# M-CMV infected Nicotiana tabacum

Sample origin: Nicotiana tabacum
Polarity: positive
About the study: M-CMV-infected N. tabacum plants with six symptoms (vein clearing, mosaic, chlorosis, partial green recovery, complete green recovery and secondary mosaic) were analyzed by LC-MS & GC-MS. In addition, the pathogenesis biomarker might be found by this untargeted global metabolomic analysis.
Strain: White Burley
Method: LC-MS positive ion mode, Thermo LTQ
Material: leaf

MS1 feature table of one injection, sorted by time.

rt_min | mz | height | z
1.04 | 325.1 | 1.4e4 | 1
1.04 | 342.1 | 1.1e4 | -
1.05 | 128.1 | 1.1e4 | -
1.05 | 238.1 | 3.8e4 | 1
1.05 | 196.0 | 1.4e4 | -
1.06 | 427.1 | 4.1e4 | 1
1.06 | 389.8 | 1.0e4 | -
1.06 | 232.1 | 9.6e3 | -
1.07 | 245.1 | 1.5e4 | -
1.07 | 390.2 | 1.3e4 | -
1.08 | 448.1 | 2.3e4 | -
1.08 | 243.0 | 1.7e4 | -
1.08 | 730.0 | 1.4e4 | -
1.08 | 515.3 | 1.1e4 | 1
1.08 | 736.0 | 1.0e4 | 1
1.08 | 338.2 | 2.1e4 | -
1.08 | 254.0 | 1.1e4 | -
1.10 | 130.1 | 4.4e4 | -
1.10 | 142.2 | 3.6e4 | -
1.10 | 322.0 | 1.0e4 | -
1.10 | 284.2 | 9.6e3 | -
1.10 | 226.0 | 2.3e4 | -
1.10 | 228.2 | 1.7e4 | -
1.10 | 451.2 | 1.2e4 | -
1.11 | 107.1 | 5.6e4 | -
1.11 | 430.6 | 3.0e4 | -
1.11 | 175.1 | 2.1e4 | -
1.11 | 760.0 | 1.3e4 | -
1.11 | 512.1 | 1.2e4 | -
1.12 | 414.9 | 4.1e4 | -
1.12 | 431.0 | 3.7e4 | 1
1.12 | 661.8 | 3.4e4 | 1
1.12 | 510.1 | 2.9e4 | 1
1.12 | 402.8 | 2.6e4 | 1
1.12 | 513.0 | 2.0e4 | -
1.12 | 509.4 | 1.4e4 | -
1.12 | 263.2 | 1.3e4 | -
1.12 | 449.1 | 1.3e4 | -
1.12 | 358.1 | 1.0e4 | -
1.12 | 657.3 | 1.6e4 | 1
